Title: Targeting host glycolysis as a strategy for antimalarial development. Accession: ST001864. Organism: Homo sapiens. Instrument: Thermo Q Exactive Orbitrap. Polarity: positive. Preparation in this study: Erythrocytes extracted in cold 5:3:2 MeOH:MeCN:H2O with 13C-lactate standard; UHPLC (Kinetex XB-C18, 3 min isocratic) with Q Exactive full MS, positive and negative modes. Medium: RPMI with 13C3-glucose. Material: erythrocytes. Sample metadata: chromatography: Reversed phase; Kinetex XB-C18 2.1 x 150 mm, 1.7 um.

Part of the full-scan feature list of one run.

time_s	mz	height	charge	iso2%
65	776.713	1.8e5	-	-
65	153.100	1.8e5	-	-
65	728.791	1.8e5	-	-
65	526.826	1.7e5	-	-
65	542.801	1.7e5	-	-
65	812.753	1.6e5	-	-
65	762.736	1.5e5	-	-
65	694.749	1.4e5	-	-
65	594.813	1.4e5	-	-
65	678.774	1.4e5	-	-
65	626.762	1.3e5	-	-
65	200.041	1.1e5	-	-
65	792.686	9.9e4	-	-
65	324.862	8.3e4	-	-
66	245.115	1.7e5	-	-
66	708.726	1.6e5	-	-
66	169.095	1.5e5	-	-
66	191.077	1.5e5	-	-
66	79.991	1.5e5	-	-
66	298.187	1.4e5	-	-
66	640.739	1.2e5	-	-
66	129.053	1.2e5	-	-
66	558.775	1.1e5	-	-
66	167.079	1.0e5	-	-
66	185.115	1.0e5	-	-
67	150.977	1.7e5	-	-
67	231.099	1.5e5	-	-
67	229.120	1.4e5	-	-
67	106.027	1.1e5	-	-
67	496.933	9.8e4	-	-
67	580.894	9.4e4	-	-
67	289.160	8.8e4	-	-
67	253.120	2.7e5	-	-
67	344.984	2.5e5	-	-
67	464.859	2.4e5	-	-
67	848.626	2.3e5	-	-
67	360.957	2.3e5	-	-
67	768.758	2.2e5	-	-
67	446.792	2.2e5	-	-
67	171.053	2.2e5	-	-
67	582.767	2.1e5	-	-
67	666.729	2.1e5	-	-
67	616.809	2.1e5	-	-
67	108.949	1.9e5	-	-
67	329.010	1.9e5	-	-
67	807.693	1.9e5	-	-
67	666.824	1.9e5	-	-
67	514.875	1.8e5	-	-
67	765.711	1.7e5	-	-
67	734.716	1.7e5	-	-
67	818.678	1.6e5	-	-
67	255.063	1.5e5	-	-
67	176.936	1.4e5	-	-
67	374.973	1.3e5	-	-
67	362.926	1.1e5	-	-
67	684.797	1.1e5	-	-
67	302.144	1.1e5	-	-
68	376.806	2.6e5	-	-
68	696.678	2.6e5	-	-
68	530.754	2.5e5	-	-
68	898.642	2.4e5	-	-
68	430.818	2.4e5	-	-
68	598.741	2.2e5	-	-
68	210.882	2.2e5	-	-
68	498.805	2.1e5	-	-
68	750.690	1.7e5	-	-
68	818.773	1.4e5	-	-
69	249.052	2.7e5	-	-
69	325.177	2.3e5	-	-
69	238.078	2.1e5	-	-
69	402.978	1.6e5	-	-
69	194.033	1.5e5	-	-
69	178.059	1.4e5	-	-
69	351.099	1.7e5	-	-
70	158.092	2.2e5	-	-
71	141.959	1.9e5	-	-
75	159.092	2.2e5	-	-
76	241.110	2.6e5	-	-
76	269.126	1.9e5	-	-
76	223.972	1.6e5	-	-
77	355.066	1.7e5	-	-
77	201.549	1.6e5	-	-
78	134.979	2.1e5	-	-
78	193.983	2.0e5	-	-
78	227.033	1.7e5	-	-
78	170.060	1.3e5	-	-
79	506.370	1.5e5	-	-
79	328.019	2.4e5	-	-
79	129.490	1.8e5	-	-
80	161.495	2.0e5	-	-
81	297.963	2.2e5	-	-
81	226.031	1.7e5	-	-
81	357.000	1.5e5	-	-
81	250.006	2.2e5	-	-
82	140.068	1.9e5	-	-
82	148.956	1.7e5	-	-
82	65.002	2.3e5	-	-
82	285.983	1.8e5	-	-
82	165.938	1.6e5	-	-
82	218.957	1.3e5	-	-
83	262.953	2.0e5	-	-
83	227.957	1.8e5	-	-
84	259.958	1.9e5	-	-
84	207.969	1.3e5	-	-
84	173.079	1.2e5	-	-
84	239.162	1.1e5	-	-
85	208.981	2.8e5	-	-
85	146.961	1.6e5	-	-
86	70.066	2.7e5	-	-
86	134.920	2.1e5	-	-
86	166.946	1.2e5	-	-
86	235.021	1.1e5	-	-
87	154.947	2.0e5	-	-
87	351.940	9.6e4	-	-
87	152.947	8.0e4	-	-
88	301.141	2.8e5	-	-
88	263.934	1.4e5	-	-
89	257.978	1.1e5	-	-
89	327.883	1.3e5	-	-
89	273.951	1.2e5	-	-
90	292.959	1.1e5	-	-
92	299.962	2.3e5	-	-
92	177.949	9.4e4	-	-
92	224.947	7.9e4	-	-
92	193.953	2.7e5	-	-
92	79.502	2.6e5	-	-
92	237.960	2.4e5	-	-
92	238.092	2.4e5	-	-
92	198.957	2.0e5	-	-
92	134.979	1.1e5	-	-
92	189.123	7.6e4	-	-
92	200.952	5.8e4	-	-
93	127.494	2.5e5	-	-
94	108.000	2.7e5	-	-
94	393.285	2.6e5	-	-
94	152.074	2.3e5	-	-
94	115.095	2.1e5	-	-
94	196.953	1.1e5	-	-
94	158.042	1.0e5	-	-
94	340.871	2.7e5	-	-
94	221.948	2.3e5	-	-
94	225.939	1.7e5	-	-
94	239.975	1.5e5	-	-
94	130.065	7.6e4	-	-
94	210.933	6.5e4	-	-
95	147.044	2.1e5	-	-
95	197.944	2.0e5	-	-
95	156.966	1.7e5	-	-
95	237.995	5.0e4	-	-
96	118.006	2.4e5	-	-
96	133.101	1.6e5	-	-
96	139.021	1.6e5	-	-
96	223.968	1.5e5	-	-
96	207.159	5.0e4	-	-
96	275.915	7.5e4	-	-
96	169.097	5.8e4	-	-
96	155.143	4.5e4	-	-
97	239.162	1.7e5	-	-
97	238.928	6.3e4	-	-
98	122.060	2.2e5	-	-
98	142.967	7.4e4	-	-
99	278.080	2.4e5	-	-
99	167.013	1.9e5	-	-
99	109.001	1.5e5	-	-
99	303.883	1.2e5	-	-
99	275.888	7.0e4	-	-
99	157.170	6.6e4	-	-
99	126.972	6.1e4	-	-
100	134.956	2.5e5	-	-
100	350.102	1.9e5	-	-
100	183.085	1.5e5	-	-
100	135.928	1.2e5	-	-
100	119.050	1.1e5	-	-
100	175.119	7.0e4	-	-
101	173.523	2.2e5	-	-
101	108.001	1.6e5	-	-
101	179.107	6.6e4	-	-
101	185.092	5.5e4	-	-
101	201.123	4.2e4	-	-
101	424.052	1.8e5	-	-
101	364.011	1.7e5	-	-
102	340.081	2.6e5	-	-
102	245.059	2.6e5	-	-
102	546.190	1.9e5	-	-
102	324.413	1.8e5	-	-
102	211.962	6.6e4	-	-
102	177.091	6.1e4	-	-
102	217.159	5.4e4	-	-
103	207.967	2.7e5	-	-
103	119.018	2.7e5	-	-
103	142.032	2.4e5	-	-
103	225.010	2.2e5	-	-
103	362.010	2.0e5	-	-
103	187.985	2.0e5	-	-
103	229.012	1.8e5	-	-
103	111.969	1.7e5	-	-
103	189.956	1.6e5	-	-
103	231.987	1.4e5	-	-
103	68.352	1.2e5	-	-
103	671.093	1.2e5	-	-
103	112.956	8.5e4	-	-
103	116.017	8.0e4	-	-
103	165.007	7.2e4	-	-
103	161.961	7.2e4	-	-
103	224.973	6.7e4	-	-
103	149.020	6.2e4	-	-
103	171.077	6.0e4	-	-
103	134.107	5.2e4	-	-
103	216.018	4.9e4	-	-
103	236.992	2.2e5	-	-
103	165.938	2.2e5	-	-
103	210.116	2.0e5	-	-
103	151.977	1.6e5	-	-
103	251.993	1.3e5	-	-
103	207.000	1.3e5	-	-
103	355.069	4.8e4	-	-
103	166.070	4.7e4	-	-
104	205.987	2.5e5	-	-
104	85.029	2.3e5	-	-
104	128.986	2.1e5	-	-
104	627.174	2.0e5	-	-
104	219.018	1.9e5	-	-
104	113.009	1.8e5	-	-
104	170.013	1.5e5	-	-
104	133.966	1.4e5	-	-
104	185.985	1.4e5	-	-
104	358.046	1.3e5	-	-
104	177.992	6.2e4	-	-
104	419.315	5.3e4	-	-
104	152.002	1.6e5	-	-
104	188.023	1.4e5	-	-
104	94.516	1.4e5	-	-
104	190.964	1.3e5	-	-
104	146.996	1.1e5	-	-
104	237.028	1.0e5	-	-
104	227.200	1.0e5	-	-
104	72.938	9.7e4	-	-
104	204.123	5.9e4	-	-
106	96.045	1.1e5	-	-
106	110.020	2.0e5	-	-
106	78.014	1.2e5	-	-
106	111.092	9.4e4	-	-
106	109.076	7.2e4	-	-
107	229.155	2.6e5	-	-
107	122.060	2.1e5	-	-
107	213.959	2.1e5	-	-
107	236.975	2.0e5	-	-
107	140.996	1.9e5	-	-
107	117.006	1.3e5	-	-
107	119.090	8.2e4	-	-
108	144.081	1.0e5	-	-
108	155.070	9.1e4	-	-
108	219.174	8.1e4	-	-
108	102.128	6.9e4	-	-
108	160.097	6.9e4	-	-
109	470.144	1.6e5	-	-
109	181.159	7.7e4	-	-
109	124.076	1.0e5	-	-
109	79.055	1.0e5	-	-
109	245.968	1.0e5	-	-
109	117.070	9.7e4	-	-
109	72.938	9.2e4	-	-
109	79.054	8.5e4	-	-
110	108.001	1.4e5	-	-
110	317.115	1.1e5	-	-
110	146.982	7.9e4	-	-
111	79.041	2.1e5	-	-
111	140.962	1.4e5	-	-
111	340.871	1.0e5	-	-
111	125.964	9.0e4	-	-
111	207.159	7.8e4	-	-
111	260.956	7.0e4	-	-
111	130.123	6.8e4	-	-
111	203.139	5.9e4	-	-
111	98.962	1.8e5	-	-
111	197.945	1.1e5	-	-
111	221.948	9.9e4	-	-
111	108.045	6.2e4	-	-
111	116.002	4.5e4	-	-
112	89.508	2.1e5	-	-
112	135.970	4.1e4	-	-
113	129.054	7.4e4	-	-
113	119.004	6.7e4	-	-
113	139.963	5.8e4	-	-
113	240.109	7.8e4	-	-
113	158.986	7.4e4	-	-
114	120.024	9.2e4	-	-
114	191.164	9.0e4	-	-
114	164.079	8.4e4	-	-
115	303.884	1.7e5	-	-
115	98.014	1.2e5	-	-
115	201.976	7.5e4	-	-
115	78.014	1.0e5	-	-
115	189.127	7.2e4	-	-
115	111.092	7.2e4	-	-
116	266.233	1.0e5	-	-
116	101.051	8.2e4	-	-
116	232.980	6.7e4	-	-
116	145.930	6.6e4	-	-
116	115.039	6.3e4	-	-
116	241.216	3.6e4	-	-
116	157.170	1.3e5	-	-
116	163.060	7.5e4	-	-
116	181.086	7.2e4	-	-
116	355.070	7.2e4	-	-
116	187.960	6.6e4	-	-
117	292.103	1.0e5	-	-
117	171.113	8.9e4	-	-
117	419.315	8.1e4	-	-
117	100.113	7.8e4	-	-
117	158.003	7.1e4	-	-
118	140.951	2.1e5	-	-
118	195.993	8.5e4	-	-
118	112.956	7.9e4	-	-
118	101.108	7.5e4	-	-
118	101.097	6.6e4	-	-
118	102.128	8.0e4	-	-
118	78.990	7.6e4	-	-
119	314.085	1.4e5	-	-
120	217.957	1.4e5	-	-
120	125.964	8.0e4	-	-
120	177.956	7.4e4	-	-
120	204.087	7.0e4	-	-
120	181.988	6.7e4	-	-
120	122.060	2.5e5	-	-
120	126.956	1.6e5	-	-
120	344.091	1.6e5	-	-
120	275.095	1.3e5	-	-
120	112.967	1.2e5	-	-
120	185.117	8.9e4	-	-
120	234.097	8.0e4	-	-
120	185.092	6.8e4	-	-
120	169.159	6.8e4	-	-
120	201.976	6.6e4	-	-
120	150.014	6.1e4	-	-
121	112.018	2.4e5	-	-
121	117.006	8.3e4	-	-
121	232.980	6.7e4	-	-
121	120.056	6.5e4	-	-
121	164.071	5.2e4	-	-
122	120.528	2.2e5	-	-
122	119.004	8.7e4	-	-
122	165.983	7.9e4	-	-
122	118.050	6.8e4	-	-
123	275.889	9.9e4	-	-
123	149.045	5.8e4	-	-
124	176.038	1.5e5	-	-
124	317.115	7.1e4	-	-
124	79.048	6.9e4	-	-
125	223.988	6.8e4	-	-
125	322.107	2.0e5	-	-
125	171.102	7.8e4	-	-
125	209.190	6.3e4	-	-
126	256.082	1.1e5	-	-
126	207.159	8.3e4	-	-
126	158.003	7.4e4	-	-
126	195.138	6.5e4	-	-
127	122.060	2.2e5	-	-
127	238.071	1.3e5	-	-
127	155.974	1.1e5	-	-
127	101.509	7.8e4	-	-
127	152.032	8.8e4	-	-
127	274.972	8.1e4	-	-
127	129.055	7.6e4	-	-
127	142.991	7.4e4	-	-
127	122.097	6.2e4	-	-
128	120.981	7.8e4	-	-
128	229.975	7.7e4	-	-
128	190.988	6.4e4	-	-
128	164.079	6.0e4	-	-
129	246.977	1.5e5	-	-
129	84.065	8.2e4	-	-
129	100.015	2.6e5	-	-
129	178.058	6.9e4	-	-
129	119.090	5.9e4	-	-
130	88.005	8.5e4	-	-
130	143.070	8.4e4	-	-
130	129.953	6.4e4	-	-
131	177.128	7.4e4	-	-
131	157.086	5.3e4	-	-
131	144.982	1.0e5	-	-
131	146.118	6.2e4	-	-
131	75.058	5.6e4	-	-
133	101.509	8.9e4	-	-
133	139.963	6.3e4	-	-
133	115.059	5.4e4	-	-
133	159.962	1.1e5	-	-
133	168.066	7.0e4	-	-
133	161.012	6.9e4	-	-
134	110.105	5.2e4	-	-
134	164.071	5.5e4	-	-
135	126.066	6.1e4	-	-
136	117.935	1.2e5	-	-
136	171.113	7.5e4	-	-
136	193.144	5.8e4	-	-
136	86.033	6.7e4	-	-
136	183.080	6.4e4	-	-
137	233.113	1.1e5	-	-
137	142.098	6.1e4	-	-
137	95.061	5.5e4	-	-
